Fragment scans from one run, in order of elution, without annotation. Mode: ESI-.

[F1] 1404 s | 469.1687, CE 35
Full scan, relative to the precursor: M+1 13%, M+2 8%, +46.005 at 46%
263.2320 : 6%, 339.2591 : 51%, 355.1104 : 5%, 377.3407 : 4%, 383.3324 : 14%, 385.0094 : 100%, 407.2429 : 5%, 422.9869 : 91%, 425.1420 : 15%, 451.0077 : 11%

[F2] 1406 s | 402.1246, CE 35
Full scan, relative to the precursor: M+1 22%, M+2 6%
269.9539 : 8%, 286.2138 : 8%, 356.0965 : 100%, 357.2082 : 29%, 357.9728 : 9%, 359.4017 : 15%, 384.0133 : 9%

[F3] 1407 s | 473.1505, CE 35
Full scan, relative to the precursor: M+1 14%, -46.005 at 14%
203.2099 : 18%, 295.1030 : 22%, 339.4171 : 33%, 340.1502 : 18%, 341.2955 : 100%, 387.0396 : 19%, 389.3105 : 69%, 409.2422 : 17%, 427.0172 : 49%, 455.3195 : 81%

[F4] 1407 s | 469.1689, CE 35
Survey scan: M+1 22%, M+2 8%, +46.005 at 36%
333.0536 : 7%, 339.1846 : 90%, 371.1172 : 7%, 379.3093 : 9%, 381.0053 : 8%, 384.9300 : 100%, 395.0647 : 7%, 423.0908 : 99%, 425.0912 : 26%, 451.0263 : 34%

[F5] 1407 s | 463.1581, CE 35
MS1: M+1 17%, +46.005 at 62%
148.9430 : 1%, 151.0045 : 2%, 315.1545 : 6%, 331.1929 : 2%, 433.2788 : 2%, 445.2821 : 100%

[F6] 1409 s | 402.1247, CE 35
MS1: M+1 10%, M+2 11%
217.9258 : 26%, 254.2869 : 14%, 270.0393 : 55%, 271.8736 : 32%, 277.3053 : 16%, 312.1954 : 34%, 326.8749 : 42%, 355.8997 : 11%, 357.6967 : 51%, 384.2866 : 100%

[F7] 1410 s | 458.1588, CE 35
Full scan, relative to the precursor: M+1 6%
282.0080 : 22%, 288.0257 : 58%, 321.1209 : 26%, 325.8279 : 24%, 362.0916 : 26%, 393.8664 : 20%, 410.3127 : 67%, 411.9404 : 100%, 428.3590 : 25%, 440.0138 : 36%

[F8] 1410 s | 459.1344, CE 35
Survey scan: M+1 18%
191.0320 : 43%, 231.2429 : 100%, 327.1150 : 38%, 339.3055 : 41%, 341.2787 : 67%, 347.1442 : 53%, 383.1169 : 79%, 399.1616 : 54%, 413.1679 : 73%, 423.0795 : 77%

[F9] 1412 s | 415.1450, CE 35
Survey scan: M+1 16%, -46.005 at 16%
339.2301 : 4%, 369.2498 : 100%

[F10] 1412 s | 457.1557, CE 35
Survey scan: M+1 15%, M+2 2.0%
279.0283 : 25%, 297.1124 : 17%, 339.0313 : 23%, 341.2718 : 32%, 369.0838 : 64%, 383.2748 : 54%, 413.1096 : 100%, 414.7959 : 49%, 421.3114 : 26%, 441.1945 : 48%

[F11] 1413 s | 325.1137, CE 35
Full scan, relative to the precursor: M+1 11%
124.9821 : 5%, 142.8856 : 5%, 163.0399 : 14%, 181.1123 : 100%, 223.0638 : 26%, 232.9529 : 16%, 275.0923 : 3%, 279.1479 : 5%, 280.9450 : 5%, 307.1097 : 4%

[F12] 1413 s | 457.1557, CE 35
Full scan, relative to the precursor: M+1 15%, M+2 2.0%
288.0534 : 70%, 337.9871 : 40%, 358.0937 : 28%, 384.3835 : 54%, 412.1447 : 67%, 414.3258 : 100%, 423.1333 : 74%, 439.0554 : 30%, 440.3888 : 23%, 441.1509 : 24%

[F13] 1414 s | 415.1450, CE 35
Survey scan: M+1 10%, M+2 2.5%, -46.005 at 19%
339.1753 : 2%, 369.2609 : 100%

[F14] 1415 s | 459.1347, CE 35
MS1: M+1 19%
288.9478 : 16%, 296.6924 : 22%, 305.0882 : 8%, 368.2065 : 12%, 369.0831 : 78%, 413.2416 : 100%, 415.2857 : 29%, 425.1908 : 9%, 428.9447 : 15%, 440.8109 : 8%

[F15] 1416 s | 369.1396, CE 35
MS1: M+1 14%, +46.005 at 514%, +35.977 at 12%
112.9973 : 7%, 143.0298 : 5%, 158.9942 : 4%, 160.9963 : 35%, 179.1235 : 1%, 207.1093 : 100%, 253.9913 : 2%, 282.0499 : 2%, 323.2208 : 7%, 351.0495 : 1%

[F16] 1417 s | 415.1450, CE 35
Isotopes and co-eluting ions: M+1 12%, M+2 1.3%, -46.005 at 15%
369.2199 : 100%

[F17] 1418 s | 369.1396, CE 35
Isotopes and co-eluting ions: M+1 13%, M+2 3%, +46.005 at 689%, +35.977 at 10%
143.0592 : 4%, 158.9621 : 4%, 161.0565 : 32%, 207.1810 : 100%, 221.2156 : 2%, 249.0060 : 2%, 282.0652 : 1%, 323.1111 : 4%, 348.9904 : 2%

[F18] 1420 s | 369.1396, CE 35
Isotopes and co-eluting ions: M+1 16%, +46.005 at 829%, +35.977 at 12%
112.9665 : 5%, 143.0103 : 3%, 158.9291 : 4%, 160.9662 : 33%, 207.0580 : 100%, 221.0793 : 1%, 253.8845 : 2%, 282.0260 : 1%, 323.1800 : 3%

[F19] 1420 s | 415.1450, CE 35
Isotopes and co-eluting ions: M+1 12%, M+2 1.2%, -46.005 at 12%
370.2328 : 100%, 372.0240 : 1%

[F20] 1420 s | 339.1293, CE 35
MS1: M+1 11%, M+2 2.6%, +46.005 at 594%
100.9553 : 2%, 113.0232 : 2%, 160.9520 : 7%, 207.0516 : 100%, 233.0639 : 2%, 293.1539 : 2%

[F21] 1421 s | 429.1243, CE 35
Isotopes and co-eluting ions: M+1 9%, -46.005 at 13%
369.2509 : 1%, 383.1942 : 100%

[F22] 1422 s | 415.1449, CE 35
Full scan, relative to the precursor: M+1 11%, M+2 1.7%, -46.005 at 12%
216.1088 : 2%, 280.0137 : 1%, 285.9247 : 1%, 369.3352 : 8%, 370.2904 : 100%, 371.9512 : 2%

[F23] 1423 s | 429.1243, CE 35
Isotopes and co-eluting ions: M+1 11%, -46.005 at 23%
310.8788 : 1%, 341.2167 : 1%, 369.3312 : 2%, 383.2494 : 100%

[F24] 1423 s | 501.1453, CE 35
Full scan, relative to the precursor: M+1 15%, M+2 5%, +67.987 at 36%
254.9625 : 34%, 275.3121 : 27%, 300.0034 : 31%, 339.0581 : 88%, 371.3516 : 100%, 383.2451 : 90%, 417.1643 : 29%, 439.3786 : 29%, 455.2700 : 39%, 481.2032 : 37%

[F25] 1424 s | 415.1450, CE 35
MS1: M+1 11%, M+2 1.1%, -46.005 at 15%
328.0769 : 2%, 369.1805 : 9%, 370.2209 : 100%, 371.8672 : 1%

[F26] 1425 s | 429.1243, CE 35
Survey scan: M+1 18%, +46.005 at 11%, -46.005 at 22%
341.2991 : 1%, 383.1871 : 100%, 385.1465 : 1%

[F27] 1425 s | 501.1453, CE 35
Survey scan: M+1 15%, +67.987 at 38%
318.9638 : 36%, 320.9268 : 27%, 339.0814 : 34%, 371.3050 : 33%, 383.3961 : 58%, 409.2273 : 24%, 410.9744 : 28%, 455.2780 : 42%, 482.1134 : 39%, 483.4187 : 100%

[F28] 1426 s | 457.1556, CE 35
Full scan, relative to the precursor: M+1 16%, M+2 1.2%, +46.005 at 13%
234.8622 : 39%, 274.2999 : 42%, 288.0695 : 31%, 338.9451 : 63%, 356.2810 : 31%, 369.0987 : 38%, 398.7665 : 28%, 411.8783 : 44%, 414.1602 : 100%, 418.4974 : 47%

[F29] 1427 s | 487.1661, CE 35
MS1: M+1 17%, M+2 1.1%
203.8246 : 44%, 312.2607 : 56%, 343.1044 : 64%, 370.0931 : 45%, 391.1223 : 100%, 400.4766 : 30%, 429.2131 : 36%, 441.8575 : 80%, 444.2755 : 28%, 468.9612 : 59%

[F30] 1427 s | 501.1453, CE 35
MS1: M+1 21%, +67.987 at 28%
321.0645 : 28%, 339.2248 : 33%, 369.2650 : 26%, 370.4491 : 23%, 371.1288 : 17%, 383.2715 : 100%, 401.1252 : 38%, 457.2681 : 19%, 481.2139 : 53%, 483.5759 : 19%

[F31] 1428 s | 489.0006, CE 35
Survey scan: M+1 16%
321.0623 : 2%, 409.1161 : 100%, 471.2874 : 1%

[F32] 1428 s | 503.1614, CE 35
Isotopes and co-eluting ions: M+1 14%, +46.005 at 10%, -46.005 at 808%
323.1059 : 24%, 381.3839 : 25%, 384.4622 : 68%, 385.2985 : 39%, 412.9774 : 33%, 457.1449 : 29%, 459.0191 : 100%, 467.1601 : 36%, 483.2486 : 28%, 485.0688 : 79%

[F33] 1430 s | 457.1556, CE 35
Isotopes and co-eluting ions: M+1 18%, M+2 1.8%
192.8764 : 30%, 200.0849 : 93%, 259.0377 : 43%, 339.0876 : 30%, 341.1700 : 100%, 365.0288 : 30%, 367.4492 : 39%, 405.4191 : 29%, 411.0901 : 85%, 439.1146 : 82%

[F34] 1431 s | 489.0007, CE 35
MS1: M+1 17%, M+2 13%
241.0472 : 1%, 309.0747 : 1%, 409.0976 : 100%

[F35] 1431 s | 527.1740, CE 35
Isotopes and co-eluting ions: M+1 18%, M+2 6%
303.8586 : 7%, 309.1235 : 12%, 359.0380 : 100%, 360.2080 : 6%, 393.3609 : 7%, 409.0370 : 18%, 435.3121 : 6%, 481.1910 : 7%, 483.0413 : 8%, 508.7952 : 13%

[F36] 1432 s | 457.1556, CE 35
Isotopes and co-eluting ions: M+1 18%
174.9778 : 43%, 179.0790 : 29%, 238.8266 : 30%, 275.0283 : 44%, 364.9724 : 62%, 393.0377 : 39%, 394.9943 : 47%, 408.9634 : 56%, 419.3055 : 100%, 439.5052 : 49%

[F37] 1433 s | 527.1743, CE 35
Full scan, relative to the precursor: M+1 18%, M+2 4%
309.2214 : 5%, 321.1857 : 8%, 329.3597 : 5%, 347.1713 : 8%, 359.1625 : 100%, 381.1003 : 5%, 435.4227 : 20%, 481.3864 : 7%, 483.1824 : 17%, 509.2466 : 11%

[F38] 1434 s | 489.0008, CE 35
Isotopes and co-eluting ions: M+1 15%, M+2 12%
241.1325 : 1%, 321.0579 : 3%, 409.1100 : 100%, 445.1669 : 2%, 471.3850 : 2%

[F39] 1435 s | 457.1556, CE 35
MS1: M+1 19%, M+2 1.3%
159.1461 : 7%, 182.0044 : 8%, 211.9711 : 9%, 249.1371 : 10%, 277.1607 : 9%, 341.1842 : 100%, 394.0381 : 14%, 411.2946 : 36%, 413.0909 : 17%, 419.3243 : 8%

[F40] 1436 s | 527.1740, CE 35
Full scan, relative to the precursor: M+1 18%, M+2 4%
185.2207 : 14%, 343.9507 : 10%, 358.1450 : 12%, 359.0200 : 100%, 383.1010 : 11%, 395.3012 : 26%, 455.4383 : 10%, 481.1635 : 25%, 483.2086 : 30%, 508.9992 : 38%

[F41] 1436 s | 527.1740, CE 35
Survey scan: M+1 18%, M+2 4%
186.9673 : 58%, 198.8622 : 21%, 226.2079 : 16%, 245.9050 : 45%, 341.1760 : 39%, 360.9594 : 54%, 454.9561 : 23%, 485.2286 : 100%, 493.2755 : 30%, 499.3879 : 19%

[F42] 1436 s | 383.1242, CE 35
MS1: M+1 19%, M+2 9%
201.1319 : 4%, 203.1017 : 11%, 245.1133 : 8%, 263.0718 : 100%, 275.2002 : 5%, 293.1464 : 4%, 321.2798 : 3%, 339.1822 : 3%, 341.3517 : 3%, 365.1938 : 35%

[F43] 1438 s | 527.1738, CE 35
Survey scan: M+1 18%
186.9622 : 100%, 309.3447 : 19%, 341.0913 : 42%, 361.1261 : 41%, 411.1280 : 47%, 431.3157 : 35%, 461.1714 : 22%, 485.2381 : 91%, 510.1330 : 36%, 511.3716 : 98%

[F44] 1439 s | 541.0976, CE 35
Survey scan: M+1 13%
257.2223 : 14%, 345.2408 : 23%, 377.1951 : 19%, 411.0296 : 35%, 439.3243 : 17%, 457.2665 : 29%, 475.3101 : 100%, 489.4080 : 15%, 507.2455 : 48%, 523.1909 : 89%

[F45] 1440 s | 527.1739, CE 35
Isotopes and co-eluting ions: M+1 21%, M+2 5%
186.9247 : 39%, 308.9863 : 27%, 341.0165 : 19%, 360.9696 : 75%, 384.9349 : 20%, 410.2513 : 19%, 423.4177 : 21%, 483.0184 : 47%, 485.0244 : 100%, 511.1042 : 16%

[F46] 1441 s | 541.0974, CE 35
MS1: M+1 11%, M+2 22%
257.0435 : 15%, 345.2080 : 27%, 377.2350 : 33%, 411.1968 : 17%, 457.2217 : 37%, 465.1249 : 15%, 475.1636 : 82%, 489.2220 : 15%, 507.1567 : 58%, 523.1845 : 100%

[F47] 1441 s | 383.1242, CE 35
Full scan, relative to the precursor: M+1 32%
201.0967 : 3%, 203.0416 : 13%, 219.1619 : 2%, 245.2096 : 11%, 263.0891 : 100%, 275.1478 : 8%, 293.2340 : 3%, 321.2896 : 5%, 341.3146 : 2%, 365.2241 : 30%

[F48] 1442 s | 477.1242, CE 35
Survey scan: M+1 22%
174.9560 : 22%, 277.1149 : 25%, 295.1755 : 66%, 319.1927 : 18%, 337.1697 : 73%, 386.7117 : 20%, 427.1631 : 18%, 431.3850 : 28%, 433.0429 : 22%, 459.1656 : 100%

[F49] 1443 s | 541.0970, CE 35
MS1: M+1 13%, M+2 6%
327.1553 : 16%, 345.2148 : 28%, 377.2186 : 31%, 387.2677 : 11%, 411.0364 : 21%, 457.2891 : 24%, 475.2121 : 65%, 489.2756 : 14%, 507.2755 : 38%, 523.2150 : 100%

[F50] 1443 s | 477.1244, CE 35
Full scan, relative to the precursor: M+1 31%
157.0921 : 20%, 217.1295 : 26%, 277.1381 : 26%, 287.2336 : 28%, 295.1011 : 58%, 337.2719 : 98%, 397.1325 : 15%, 417.2009 : 26%, 433.2936 : 24%, 459.1288 : 100%

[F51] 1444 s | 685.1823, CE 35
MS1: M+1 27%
217.0816 : 4%, 303.0606 : 5%, 497.0532 : 4%, 503.0768 : 8%, 521.1638 : 20%, 539.1921 : 5%, 581.1801 : 13%, 625.2868 : 100%, 643.0740 : 9%, 667.2549 : 73%

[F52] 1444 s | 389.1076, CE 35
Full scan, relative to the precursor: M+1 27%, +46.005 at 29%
139.0064 : 96%, 177.0703 : 17%, 189.0348 : 19%, 227.0866 : 10%, 249.0934 : 45%, 273.0160 : 9%, 341.1407 : 10%, 342.0966 : 12%, 343.1621 : 100%, 345.0437 : 12%

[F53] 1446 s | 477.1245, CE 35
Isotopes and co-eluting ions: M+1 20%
174.9857 : 21%, 217.1087 : 27%, 277.2115 : 26%, 287.1403 : 16%, 295.0603 : 16%, 301.1207 : 29%, 319.1423 : 22%, 337.2590 : 100%, 417.3345 : 28%, 459.2759 : 96%

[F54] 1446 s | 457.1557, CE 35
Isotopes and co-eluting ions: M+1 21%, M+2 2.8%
136.8257 : 13%, 319.3491 : 21%, 326.9907 : 15%, 342.8714 : 32%, 369.2930 : 21%, 395.3323 : 21%, 397.3240 : 23%, 413.1995 : 100%, 415.2147 : 50%, 441.1898 : 26%

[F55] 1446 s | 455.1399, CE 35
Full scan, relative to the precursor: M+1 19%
272.8514 : 5%, 286.9781 : 4%, 323.0741 : 8%, 339.2681 : 100%, 363.0735 : 5%, 367.3647 : 4%, 383.0871 : 15%, 409.3578 : 27%, 411.2769 : 8%, 437.1837 : 5%

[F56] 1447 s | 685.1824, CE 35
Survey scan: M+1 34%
303.1085 : 4%, 321.0154 : 3%, 345.1540 : 5%, 363.2577 : 3%, 389.3735 : 2%, 503.4252 : 2%, 521.1743 : 11%, 581.2560 : 8%, 625.2851 : 100%, 667.2432 : 41%

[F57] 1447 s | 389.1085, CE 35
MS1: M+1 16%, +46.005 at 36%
119.0087 : 8%, 139.0249 : 56%, 177.0384 : 10%, 189.0126 : 14%, 249.0187 : 44%, 273.1874 : 8%, 341.2944 : 16%, 343.3168 : 100%, 345.1376 : 11%, 370.9964 : 22%

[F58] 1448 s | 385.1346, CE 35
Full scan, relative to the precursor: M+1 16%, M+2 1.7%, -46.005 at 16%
339.2596 : 1%, 340.3322 : 7%, 341.1339 : 100%

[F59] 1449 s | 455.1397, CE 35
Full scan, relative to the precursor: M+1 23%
274.9989 : 2%, 293.0183 : 3%, 323.1046 : 8%, 339.2935 : 100%, 383.2196 : 7%, 384.3423 : 3%, 395.2462 : 2%, 409.1469 : 27%, 411.0810 : 4%, 436.9362 : 9%

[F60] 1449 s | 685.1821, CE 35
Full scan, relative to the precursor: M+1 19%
303.2130 : 5%, 345.1995 : 4%, 479.2434 : 8%, 497.3496 : 4%, 521.3596 : 14%, 539.2561 : 8%, 581.2786 : 15%, 625.2198 : 100%, 643.3839 : 4%, 667.3610 : 54%

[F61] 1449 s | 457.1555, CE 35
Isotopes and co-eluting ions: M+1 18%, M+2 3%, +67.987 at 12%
287.8548 : 15%, 329.3533 : 18%, 335.3783 : 20%, 341.2586 : 53%, 342.2745 : 21%, 343.0421 : 80%, 413.2057 : 100%, 414.9370 : 64%, 421.0553 : 37%, 441.2726 : 21%

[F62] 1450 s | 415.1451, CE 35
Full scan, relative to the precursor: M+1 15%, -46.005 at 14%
298.9662 : 1%, 339.1766 : 3%, 369.2313 : 100%, 370.9681 : 1%

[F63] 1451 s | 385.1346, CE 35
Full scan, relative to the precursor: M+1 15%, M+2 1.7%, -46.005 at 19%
339.3165 : 1%, 340.5410 : 10%, 341.2639 : 100%

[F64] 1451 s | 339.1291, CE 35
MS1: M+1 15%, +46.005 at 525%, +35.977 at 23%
100.8791 : 2%, 112.9174 : 1%, 158.9313 : 1%, 160.9724 : 7%, 207.1296 : 100%, 233.1222 : 2%, 293.1738 : 2%, 294.9872 : 1%

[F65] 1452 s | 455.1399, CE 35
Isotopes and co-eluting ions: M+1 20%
185.1277 : 4%, 257.1845 : 2%, 323.0914 : 4%, 337.1525 : 4%, 339.2050 : 100%, 383.1784 : 5%, 409.1338 : 26%, 413.1510 : 3%, 419.0915 : 2%, 426.8344 : 3%

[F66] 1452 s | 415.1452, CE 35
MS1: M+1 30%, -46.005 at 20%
299.0092 : 1%, 369.2269 : 100%

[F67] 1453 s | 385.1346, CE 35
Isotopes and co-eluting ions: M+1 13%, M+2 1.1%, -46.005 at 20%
339.2938 : 2%, 340.3333 : 6%, 341.1756 : 100%

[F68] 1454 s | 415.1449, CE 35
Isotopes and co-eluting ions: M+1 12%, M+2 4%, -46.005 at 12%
339.4080 : 1%, 369.2232 : 100%

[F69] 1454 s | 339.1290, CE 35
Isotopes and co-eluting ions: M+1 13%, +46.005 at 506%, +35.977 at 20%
100.9714 : 2%, 112.9075 : 2%, 124.9100 : 1%, 158.9683 : 1%, 161.0427 : 7%, 207.0646 : 100%, 233.0066 : 1%, 247.1664 : 1%, 293.1156 : 3%

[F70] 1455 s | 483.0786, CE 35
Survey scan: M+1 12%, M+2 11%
199.0419 : 12%, 287.2043 : 8%, 361.1506 : 28%, 372.3840 : 10%, 373.2797 : 50%, 399.2027 : 11%, 405.2385 : 24%, 417.0916 : 63%, 439.1519 : 100%, 465.2717 : 21%

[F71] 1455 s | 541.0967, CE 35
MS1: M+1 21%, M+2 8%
346.2418 : 22%, 378.1974 : 20%, 412.0731 : 22%, 457.6990 : 20%, 474.5250 : 23%, 475.4563 : 26%, 476.2466 : 100%, 490.1766 : 21%, 508.2563 : 54%, 524.2603 : 88%

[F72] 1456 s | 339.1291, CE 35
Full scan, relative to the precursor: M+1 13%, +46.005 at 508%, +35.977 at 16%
100.9371 : 2%, 112.9619 : 1%, 124.9650 : 1%, 160.9908 : 8%, 207.0783 : 100%, 233.0337 : 1%, 247.2016 : 1%, 293.1343 : 2%, 321.1996 : 1%

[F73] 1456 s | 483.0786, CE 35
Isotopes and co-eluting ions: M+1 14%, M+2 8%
198.9936 : 12%, 287.2035 : 11%, 361.2569 : 25%, 373.2815 : 64%, 405.1179 : 35%, 416.2126 : 11%, 417.2035 : 76%, 438.3306 : 18%, 439.1480 : 100%, 465.2022 : 20%

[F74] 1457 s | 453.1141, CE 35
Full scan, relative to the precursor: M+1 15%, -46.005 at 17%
381.1858 : 2%, 407.2610 : 100%

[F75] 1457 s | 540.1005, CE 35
344.2261 : 13%, 345.1758 : 9%, 376.1331 : 16%, 386.1982 : 9%, 410.2126 : 20%, 456.1282 : 26%, 474.2042 : 74%, 488.2624 : 13%, 506.2366 : 46%, 522.2156 : 100%

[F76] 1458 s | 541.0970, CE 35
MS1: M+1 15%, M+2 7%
346.1505 : 16%, 378.1298 : 26%, 388.3530 : 20%, 412.0706 : 30%, 440.3177 : 14%, 458.3026 : 34%, 476.3026 : 87%, 490.2490 : 22%, 508.1769 : 41%, 524.2470 : 100%

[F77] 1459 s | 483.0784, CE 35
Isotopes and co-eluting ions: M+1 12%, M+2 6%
199.0525 : 16%, 329.1351 : 12%, 353.1809 : 13%, 361.2695 : 25%, 373.2532 : 69%, 405.1491 : 36%, 417.2978 : 75%, 438.3957 : 21%, 439.2741 : 100%, 465.1793 : 21%

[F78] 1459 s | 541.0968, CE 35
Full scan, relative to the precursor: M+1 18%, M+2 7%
345.0886 : 12%, 378.1771 : 26%, 412.2175 : 18%, 440.1637 : 13%, 458.2219 : 30%, 475.2822 : 23%, 476.2508 : 100%, 490.2130 : 23%, 508.1962 : 71%, 524.3074 : 90%

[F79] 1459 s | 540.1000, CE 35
326.1555 : 19%, 376.1559 : 26%, 377.1744 : 16%, 386.0977 : 21%, 410.0247 : 25%, 456.2020 : 41%, 474.2941 : 89%, 488.1614 : 24%, 506.2162 : 60%, 522.2213 : 100%

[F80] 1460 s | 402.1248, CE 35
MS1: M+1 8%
130.1734 : 9%, 133.0627 : 6%, 222.9083 : 7%, 231.1773 : 19%, 271.3118 : 13%, 318.0519 : 100%, 328.2192 : 11%, 339.1488 : 10%, 358.3847 : 6%, 383.9272 : 6%

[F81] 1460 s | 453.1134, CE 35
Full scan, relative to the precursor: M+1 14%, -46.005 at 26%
361.0778 : 1%, 365.0846 : 1%, 381.0110 : 3%, 407.2467 : 100%, 419.3226 : 2%

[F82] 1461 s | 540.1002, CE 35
344.1611 : 16%, 376.1832 : 23%, 386.2932 : 14%, 410.1783 : 26%, 456.2183 : 26%, 464.0894 : 11%, 474.2124 : 100%, 488.1985 : 13%, 506.2167 : 56%, 522.3033 : 72%

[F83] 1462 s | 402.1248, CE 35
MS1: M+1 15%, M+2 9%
139.0229 : 25%, 294.0720 : 12%, 296.1937 : 11%, 311.9731 : 6%, 330.0383 : 20%, 356.2071 : 100%, 358.4359 : 30%, 383.7458 : 13%

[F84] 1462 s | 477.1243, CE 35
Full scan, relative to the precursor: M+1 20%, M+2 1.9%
156.9204 : 24%, 161.0523 : 14%, 174.9007 : 20%, 217.0567 : 16%, 277.1532 : 53%, 319.2052 : 26%, 337.2318 : 100%, 417.2593 : 19%, 459.1987 : 44%, 460.1550 : 18%

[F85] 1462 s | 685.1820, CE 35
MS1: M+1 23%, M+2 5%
321.1538 : 9%, 345.0592 : 10%, 521.1573 : 18%, 522.3026 : 17%, 581.1964 : 14%, 582.1605 : 13%, 625.2580 : 19%, 626.3085 : 31%, 667.1973 : 84%, 668.1871 : 100%

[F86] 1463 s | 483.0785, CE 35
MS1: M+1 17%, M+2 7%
287.1564 : 14%, 361.1574 : 23%, 373.1711 : 58%, 374.2388 : 11%, 405.1442 : 32%, 417.1964 : 78%, 418.1711 : 13%, 439.1321 : 100%, 440.1511 : 23%, 465.0888 : 24%

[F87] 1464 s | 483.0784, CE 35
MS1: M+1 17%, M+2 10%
287.1136 : 13%, 353.1578 : 11%, 361.2222 : 16%, 373.1863 : 52%, 405.1594 : 24%, 417.1862 : 73%, 418.3170 : 12%, 439.1427 : 100%, 440.1924 : 17%, 465.1315 : 21%

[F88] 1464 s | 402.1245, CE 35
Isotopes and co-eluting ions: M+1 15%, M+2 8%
243.2893 : 15%, 270.0143 : 19%, 271.1661 : 19%, 280.1426 : 15%, 317.9530 : 33%, 354.2571 : 18%, 355.8952 : 100%, 357.7886 : 37%, 366.2290 : 12%, 383.9608 : 59%

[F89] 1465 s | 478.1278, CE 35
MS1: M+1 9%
156.9901 : 17%, 174.9289 : 21%, 217.0659 : 24%, 277.0351 : 40%, 301.0715 : 18%, 319.0623 : 20%, 337.1361 : 100%, 338.1731 : 21%, 417.3059 : 16%, 459.3144 : 41%

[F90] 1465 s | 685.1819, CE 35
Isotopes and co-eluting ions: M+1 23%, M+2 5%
321.0262 : 17%, 345.0852 : 10%, 521.2750 : 18%, 522.1874 : 23%, 581.2438 : 22%, 582.2835 : 21%, 625.2284 : 18%, 626.2513 : 19%, 667.1733 : 100%, 668.2654 : 92%

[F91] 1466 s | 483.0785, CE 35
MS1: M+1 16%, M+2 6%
287.0842 : 14%, 353.0699 : 13%, 361.1422 : 20%, 373.2357 : 58%, 405.1412 : 29%, 417.1868 : 78%, 418.2301 : 14%, 439.1484 : 100%, 440.2396 : 19%, 465.0831 : 22%

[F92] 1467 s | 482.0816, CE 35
286.1143 : 12%, 328.1796 : 10%, 352.1030 : 12%, 360.2444 : 26%, 372.2435 : 61%, 398.2206 : 7%, 404.2098 : 25%, 416.2030 : 69%, 438.2072 : 100%, 464.1920 : 20%

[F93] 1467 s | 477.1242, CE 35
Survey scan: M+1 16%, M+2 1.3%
157.0506 : 22%, 174.9725 : 23%, 217.0725 : 38%, 277.0586 : 50%, 287.1317 : 12%, 301.2429 : 18%, 319.1766 : 33%, 337.1335 : 100%, 417.2491 : 15%, 459.2200 : 47%

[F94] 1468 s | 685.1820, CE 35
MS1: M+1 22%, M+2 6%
521.2364 : 9%, 522.3511 : 17%, 540.1823 : 11%, 581.2371 : 5%, 582.1630 : 8%, 594.0239 : 5%, 625.1630 : 7%, 626.2205 : 17%, 667.1503 : 41%, 668.2028 : 100%

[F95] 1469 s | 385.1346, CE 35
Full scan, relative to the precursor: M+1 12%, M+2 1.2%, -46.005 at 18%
339.1630 : 100%

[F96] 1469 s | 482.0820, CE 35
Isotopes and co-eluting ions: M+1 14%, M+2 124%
286.1103 : 11%, 328.1554 : 9%, 354.2241 : 7%, 360.2355 : 27%, 372.1533 : 65%, 404.2490 : 28%, 415.4789 : 10%, 416.3086 : 73%, 438.1282 : 100%, 464.2411 : 21%

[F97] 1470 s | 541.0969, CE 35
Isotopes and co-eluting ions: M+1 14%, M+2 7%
345.2162 : 40%, 379.2682 : 29%, 413.1808 : 31%, 457.2434 : 31%, 475.1705 : 92%, 476.2050 : 29%, 477.2471 : 38%, 508.2070 : 26%, 509.2979 : 54%, 525.2510 : 100%

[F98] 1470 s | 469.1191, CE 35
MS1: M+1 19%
241.1093 : 9%, 339.2597 : 83%, 378.9740 : 11%, 384.9956 : 55%, 395.1616 : 10%, 423.0259 : 87%, 424.2838 : 11%, 425.2616 : 100%, 433.1122 : 21%, 451.5101 : 25%

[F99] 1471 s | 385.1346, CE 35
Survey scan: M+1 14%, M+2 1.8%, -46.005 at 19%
339.1907 : 100%

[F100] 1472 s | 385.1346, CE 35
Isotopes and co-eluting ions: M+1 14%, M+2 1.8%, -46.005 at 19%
339.1693 : 8%, 340.1957 : 100%

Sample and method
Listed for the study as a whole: Petroselinum crispum, blank sample
Instrument: LTQ-FT (Thermo Fisher Scientific)
Sample: cultivar: Paramount; organism: Petroselinum crispum; tissue: root; treatment: cultivation shelf grown, 15N labeled
Project: LC-MS analysis of parsley
Accession: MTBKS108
